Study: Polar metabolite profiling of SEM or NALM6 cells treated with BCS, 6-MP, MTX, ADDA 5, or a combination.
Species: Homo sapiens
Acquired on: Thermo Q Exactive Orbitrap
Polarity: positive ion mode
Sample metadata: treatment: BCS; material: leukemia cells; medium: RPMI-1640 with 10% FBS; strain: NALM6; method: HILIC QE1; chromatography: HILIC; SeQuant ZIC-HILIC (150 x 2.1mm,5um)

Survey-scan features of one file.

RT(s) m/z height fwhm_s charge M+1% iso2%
597 252.992 4.6e5 15 - - -
597 277.102 4.0e5 8 - - -
597 124.093 2.9e5 10 - - -
597 359.069 1.4e5 18 - - -
597 124.124 1.2e5 23 - - -
597 376.098 1.0e5 13 - - -
597 222.060 1.0e5 24 - - -
597 366.066 1.0e5 8 - - -
597 297.101 9.2e4 8 - - -
597 123.079 9.0e4 15 - - -
597 403.098 8.8e4 34 - - -
597 323.080 8.5e4 16 - - -
597 288.082 7.6e4 15 - - -
597 338.090 7.5e4 19 - - -
597 216.050 7.2e4 32 - - -
597 139.086 7.2e4 67 - - -
597 129.066 7.1e4 93 - - -
597 268.967 7.1e4 6 - - -
597 599.996 7.0e4 16 - - -
597 243.061 6.9e4 24 - - -
597 161.055 6.9e4 21 - - -
597 245.076 6.7e4 10 - - -
597 117.066 6.7e4 19 - - -
597 411.124 6.6e4 23 - - -
597 364.087 6.0e4 16 - - -
597 385.037 5.7e4 8 - - -
598 304.066 6.4e5 13 1 15 -
598 349.087 5.1e5 18 - - -
598 391.098 5.1e5 19 1 17 -
598 229.045 3.3e5 10 - - -
598 274.055 2.4e5 21 - - -
598 338.071 2.2e5 37 - - -
598 282.081 2.1e5 15 - - -
598 310.076 1.9e5 68 - - -
598 437.091 1.7e5 36 - - -
598 424.108 1.2e5 16 - - -
598 286.055 9.0e4 24 - - -
598 176.055 7.3e4 31 - - -
598 175.071 7.2e4 19 - - -
598 276.195 7.1e4 94 - - -
598 379.097 6.3e4 21 - - -
598 188.055 6.1e4 23 - - -
598 146.165 5.9e4 28 - - -
598 135.101 5.4e4 32 - - -
598 259.055 5.2e4 8 - - -
598 135.055 5.1e4 8 - - -
600 442.063 4.8e5 15 - - -
600 308.097 4.0e5 16 - - -
600 277.066 2.6e5 16 - - -
600 366.103 1.8e5 19 - - -
600 447.018 1.4e5 11 - - -
600 307.077 9.9e4 31 - - -
600 180.050 9.4e4 11 - - -
600 406.097 8.7e4 28 - - -
600 330.045 7.8e4 13 - - -
600 431.093 7.2e4 10 - - -
600 190.107 6.1e4 15 - - -
600 209.055 5.2e4 11 - - -
602 303.047 2.7e5 24 - - -
602 334.076 2.6e5 31 - - -
602 476.033 2.1e5 11 - - -
602 458.022 1.1e5 13 - - -
602 186.039 6.7e4 11 - - -
602 415.172 5.5e4 18 - - -
602 244.044 5.3e4 11 - - -
603 226.055 1.8e5 15 - - -
603 452.103 8.5e4 68 - - -
605 529.985 6.7e5 28 - - -
605 231.011 5.3e5 13 - - -
605 333.092 5.0e5 15 1 13 -
605 405.009 4.2e5 18 - - -
605 510.007 3.6e5 20 - - -
605 165.051 3.5e5 16 - - -
605 561.922 3.3e5 19 - - -
605 252.071 2.0e5 19 - - -
605 336.103 1.9e5 21 - - -
605 584.088 1.7e5 15 - - -
605 627.948 1.6e5 13 - - -
605 200.040 1.6e5 16 - - -
605 422.035 1.3e5 21 - - -
605 241.066 1.3e5 19 - - -
605 759.975 1.2e5 10 - - -
605 479.114 1.1e5 18 - - -
605 545.958 1.0e5 23 - - -
605 212.066 1.0e5 33 - - -
605 461.103 8.4e4 15 - - -
605 337.030 8.1e4 13 - - -
605 523.997 8.0e4 21 - - -
605 454.997 7.9e4 18 - - -
605 348.092 7.1e4 18 - - -
605 560.924 7.1e4 15 - - -
605 393.290 6.0e4 44 - - -
605 162.039 4.7e4 15 - - -
606 737.993 6.7e5 13 1 31 17
606 530.972 3.2e5 18 - - -
606 602.948 2.9e5 18 - - -
606 589.009 2.8e5 18 1 32 -
606 563.922 1.9e5 19 1 38 -
606 407.129 8.0e4 32 - - -
606 551.952 7.6e4 13 - - -
606 546.998 7.1e4 13 - - -
606 753.970 6.3e4 8 - - -
610 349.074 8.0e4 33 - - -
610 141.051 6.7e4 34 - - -
610 137.059 5.7e4 18 - - -
610 234.148 4.7e4 110 - - -
611 531.969 2.2e5 15 - - -
611 156.138 4.9e4 28 - - -
613 364.065 4.6e5 15 - - -
613 317.061 1.5e5 18 - - -
613 746.098 1.2e5 18 - - -
613 355.098 9.2e4 31 - - -
613 565.918 5.9e4 10 - - -
613 178.071 5.8e4 24 - - -
613 537.191 5.6e4 39 - - -
613 663.452 5.5e4 26 - - -
613 141.029 5.1e4 18 - - -
613 530.989 5.0e4 21 - - -
613 434.092 4.2e4 13 - - -
615 428.036 7.2e5 24 1 14 -
615 348.070 5.1e5 29 - - -
615 706.015 4.2e5 10 1 28 18
615 335.071 1.7e5 13 - - -
615 335.057 1.2e5 15 - - -
615 139.018 1.2e5 44 - - -
615 152.056 1.2e5 20 - - -
615 567.969 9.3e4 18 - - -
615 407.041 9.0e4 10 - - -
615 281.098 8.2e4 37 - - -
615 284.098 7.2e4 42 - - -
615 166.064 6.6e4 23 - - -
615 128.070 5.9e4 62 - - -
615 469.129 5.4e4 20 - - -
615 160.097 5.0e4 85 - - -
615 112.095 4.8e4 29 - - -
615 115.086 4.4e4 28 - - -
615 234.097 4.4e4 13 - - -
615 260.185 4.4e4 10 - - -
616 88.039 4.6e5 15 - - -
616 116.034 3.3e5 13 - - -
616 353.093 1.5e5 13 - - -
616 251.087 1.4e5 33 - - -
616 74.024 1.1e5 16 - - -
616 308.063 1.1e5 28 - - -
616 215.006 1.1e5 16 - - -
616 131.045 1.0e5 16 - - -
616 333.057 6.2e4 13 - - -
616 394.109 5.2e4 18 - - -
616 190.107 5.0e4 18 - - -
616 204.086 4.4e4 34 - - -
616 214.180 4.4e4 41 - - -
618 375.063 1.4e5 10 - - -
618 569.009 8.0e4 39 - - -
618 375.076 7.1e4 8 - - -
619 391.044 1.8e5 18 - - -
619 283.019 7.2e4 15 - - -
619 261.037 5.2e4 7 - - -
621 247.056 4.1e5 15 - - -
621 221.014 1.1e5 16 - - -
621 354.227 4.8e4 41 - - -
623 467.114 5.6e4 70 - - -
623 75.100 5.3e4 85 - - -
623 192.076 4.5e4 42 - - -
624 375.114 7.6e5 13 1 16 -
624 168.029 6.5e4 34 - - -
624 205.082 4.1e4 10 - - -
624 269.038 4.0e4 8 - - -
624 176.055 3.9e4 13 - - -
626 365.069 1.8e5 11 - - -
626 470.080 1.3e5 13 - - -
626 370.097 1.3e5 38 - - -
626 441.079 1.0e5 33 - - -
626 307.065 9.6e4 10 - - -
626 243.074 7.8e4 26 - - -
626 99.074 7.1e4 26 - - -
626 334.087 6.5e4 18 - - -
626 761.587 5.1e4 41 - - -
626 99.055 5.0e4 54 - - -
626 233.076 5.0e4 54 - - -
626 241.082 4.4e4 13 - - -
626 483.084 4.0e4 10 - - -
626 131.118 3.9e4 10 - - -
628 277.103 6.6e5 13 1 12 -
628 360.113 9.8e4 15 - - -
628 305.097 7.8e4 16 - - -
628 388.048 7.4e4 21 - - -
628 382.109 5.8e4 38 - - -
628 374.362 5.1e4 42 - - -
629 470.114 9.7e4 46 - - -
629 495.109 7.2e4 34 - - -
629 268.966 5.5e4 24 - - -
629 85.076 4.7e4 56 - - -
629 262.056 4.5e4 8 - - -
629 237.196 4.2e4 29 - - -
629 151.050 4.2e4 83 - - -
631 433.331 5.5e4 87 - - -
631 446.034 4.2e4 16 - - -
632 124.083 2.0e5 24 - - -
632 161.071 5.5e4 100 - - -
632 162.039 5.4e4 31 - - -
632 305.141 4.5e4 16 - - -
632 309.227 3.9e4 16 - - -
632 163.111 3.6e4 16 - - -
632 205.060 3.5e4 21 - - -
634 229.045 7.1e5 24 1 10 -
634 242.641 3.3e5 16 - - -
634 206.113 2.7e5 29 - - -
634 351.103 1.3e5 23 - - -
634 290.145 1.3e5 11 - - -
634 361.087 7.5e4 26 - - -
634 126.093 7.4e4 39 - - -
634 238.089 5.2e4 52 - - -
634 135.101 5.0e4 57 - - -
634 256.093 4.7e4 16 - - -
634 680.479 4.3e4 75 - - -
634 348.092 4.1e4 13 - - -
634 525.280 4.1e4 16 - - -
636 230.027 2.3e5 28 - - -
636 251.027 1.5e5 16 - - -
636 183.040 9.7e4 28 - - -
636 329.045 6.5e4 28 - - -
636 433.108 5.7e4 33 - - -
636 482.996 5.1e4 13 - - -
636 348.055 3.9e4 15 - - -
636 262.139 3.6e4 10 - - -
637 451.119 4.3e5 20 1 18 -
637 181.008 3.2e5 23 - - -
637 189.050 1.2e5 39 - - -
637 484.276 1.1e5 18 - - -
637 513.120 6.7e4 39 - - -
637 176.139 6.2e4 16 - - -
637 379.097 5.8e4 44 - - -
637 150.026 5.5e4 75 - - -
637 206.055 5.2e4 16 - - -
637 234.077 4.8e4 16 - - -
637 149.082 4.8e4 70 - - -
637 507.260 4.3e4 8 - - -
637 254.120 4.2e4 21 - - -
637 342.081 4.0e4 11 - - -
639 155.081 2.5e5 52 - - -
639 314.108 1.1e5 33 - - -
639 178.050 1.0e5 52 - - -
639 267.118 9.7e4 24 - - -
639 410.092 7.4e4 16 - - -
639 243.143 7.0e4 18 - - -
639 387.064 6.9e4 31 - - -
639 143.039 6.6e4 72 - - -
639 549.167 6.6e4 31 - - -
639 290.268 5.5e4 88 - - -
639 404.024 5.4e4 10 - - -
639 452.246 5.3e4 62 - - -
639 363.053 5.2e4 28 - - -
639 164.084 5.2e4 15 - - -
639 330.029 4.9e4 18 - - -
639 189.196 4.5e4 13 - - -
639 170.044 4.2e4 38 - - -
639 358.098 4.1e4 10 - - -
639 133.079 4.1e4 20 - - -
639 344.060 4.0e4 10 - - -
641 347.072 6.2e5 18 - - -
641 469.129 1.1e5 18 - - -
641 246.001 7.6e4 33 - - -
641 706.225 6.7e4 11 - - -
641 428.384 5.6e4 105 - - -
641 158.165 4.9e4 26 - - -
641 313.117 3.3e4 10 - - -
642 346.087 3.7e5 18 1 12 -
642 124.082 2.6e5 26 - - -
642 147.028 1.6e5 34 - - -
642 383.093 1.3e5 41 - - -
642 268.066 8.7e4 21 - - -
642 434.092 6.8e4 23 - - -
642 275.050 5.5e4 16 - - -
642 249.071 4.9e4 15 - - -
642 212.055 3.3e4 38 - - -
644 216.050 3.4e5 13 - - -
644 377.082 1.7e5 16 - - -
644 260.040 1.7e5 13 - - -
644 255.008 1.1e5 21 - - -
644 156.029 1.0e5 60 - - -
644 444.078 7.9e4 15 - - -
644 337.031 5.8e4 26 - - -
644 376.098 5.3e4 15 - - -
644 457.072 5.3e4 16 - - -
644 171.040 4.6e4 47 - - -
644 274.055 4.5e4 26 - - -
644 188.055 4.5e4 34 - - -
644 239.012 3.9e4 28 - - -
644 367.005 3.8e4 67 - - -
644 164.055 3.8e4 10 - - -
646 225.071 3.3e5 31 - - -
646 172.024 1.4e5 46 - - -
646 445.039 6.6e4 7 - - -
646 477.083 6.5e4 13 - - -
646 340.079 4.6e4 7 - - -
647 236.124 6.6e5 20 1 9 -
647 365.082 5.8e5 23 1 11 -
647 344.108 5.4e5 18 1 13 -
647 190.034 4.2e5 34 - - -
647 537.037 2.8e5 23 1 23 -
647 174.997 2.2e5 21 - - -
647 231.061 1.5e5 36 - - -
647 211.019 1.2e5 28 - - -
647 618.072 1.2e5 21 - - -
647 360.053 1.2e5 23 - - -
647 320.108 1.1e5 18 - - -
647 336.092 9.2e4 23 - - -
647 363.066 8.8e4 23 - - -
647 443.094 8.7e4 15 - - -
647 302.098 8.2e4 21 - - -
647 706.082 7.3e4 34 - - -
647 474.085 7.2e4 23 - - -
647 206.077 7.0e4 26 - - -
647 349.017 6.8e4 13 - - -
647 426.068 5.5e4 11 - - -
647 445.177 5.2e4 42 - - -
647 437.091 5.2e4 33 - - -
647 420.318 4.4e4 92 - - -
647 301.066 4.2e4 15 - - -
647 487.028 3.9e4 8 - - -
647 158.117 3.8e4 15 - - -
647 170.081 3.6e4 21 - - -
647 502.242 3.5e4 29 - - -
649 598.000 2.0e5 23 1 35 20
649 386.080 1.6e5 18 - - -
649 446.093 1.5e5 15 - - -
649 319.077 1.5e5 21 - - -
649 238.038 9.6e4 15 - - -
649 197.001 8.8e4 15 - - -
649 477.002 8.0e4 13 - - -
649 193.008 6.6e4 23 - - -
649 443.051 6.3e4 11 - - -
649 451.050 5.3e4 8 - - -
649 354.103 4.9e4 36 - - -
649 450.087 4.0e4 31 - - -
650 244.045 2.3e5 15 - - -
650 240.050 1.4e5 15 - - -
650 141.983 6.3e4 16 - - -
650 261.072 6.0e4 13 - - -
650 226.034 4.4e4 8 - - -
650 183.010 4.2e4 15 - - -
650 330.336 3.9e4 72 - - -
650 144.029 3.4e4 21 - - -
652 247.056 6.7e5 21 1 11 -
652 208.045 3.2e5 41 - - -
652 270.001 2.4e5 18 - - -
652 124.083 2.0e5 15 - - -
652 139.988 1.8e5 16 - - -
652 95.060 1.6e5 49 - - -
652 115.964 1.2e5 15 - - -
652 362.082 9.4e4 21 - - -
652 112.087 6.4e4 46 - - -
652 255.977 5.6e4 16 - - -
652 249.108 5.5e4 28 - - -
652 263.050 5.4e4 16 - - -
652 117.959 5.3e4 11 - - -
652 131.085 5.2e4 56 - - -
652 415.008 5.1e4 44 - - -
652 336.103 4.9e4 25 - - -
652 177.087 4.7e4 21 - - -
652 200.040 4.7e4 13 - - -
652 96.044 4.6e4 39 - - -
652 305.990 4.4e4 11 - - -
652 465.033 4.3e4 13 - - -
652 293.098 3.9e4 7 - - -
652 182.045 3.6e4 33 - - -
654 156.990 6.3e5 16 - - -
654 123.040 4.0e5 23 1 11 -
654 228.975 3.4e5 16 - - -
654 195.025 3.1e5 15 - - -
654 158.986 2.5e5 16 - - -
654 118.079 2.0e5 60 - - -
654 338.071 1.8e5 21 - - -
654 199.015 1.8e5 18 - - -
654 157.988 1.4e5 18 - - -
654 181.014 1.3e5 15 - - -
654 230.970 1.3e5 13 - - -
654 213.035 1.1e5 16 - - -
654 141.051 1.0e5 21 - - -
654 319.065 9.7e4 39 - - -
654 110.071 8.8e4 99 - - -
654 154.097 6.3e4 38 - - -
654 211.002 5.8e4 20 - - -
654 133.060 5.3e4 23 - - -
654 256.985 5.0e4 10 - - -
654 268.001 4.4e4 13 - - -
654 164.084 4.2e4 13 - - -
654 395.092 3.6e4 13 - - -
655 154.990 7.5e5 21 - - -
655 307.077 7.0e5 18 1 10 -
655 164.067 5.5e5 23 1 9 12
655 226.975 2.5e5 18 - - -
655 196.016 2.1e5 20 1 20 93
655 169.977 1.4e5 25 - - -
655 271.997 1.0e5 13 - - -
655 200.012 9.5e4 15 - - -
655 236.051 9.2e4 18 - - -
655 182.077 8.6e4 25 - - -
655 618.199 5.7e4 10 - - -
655 141.029 4.7e4 79 - - -
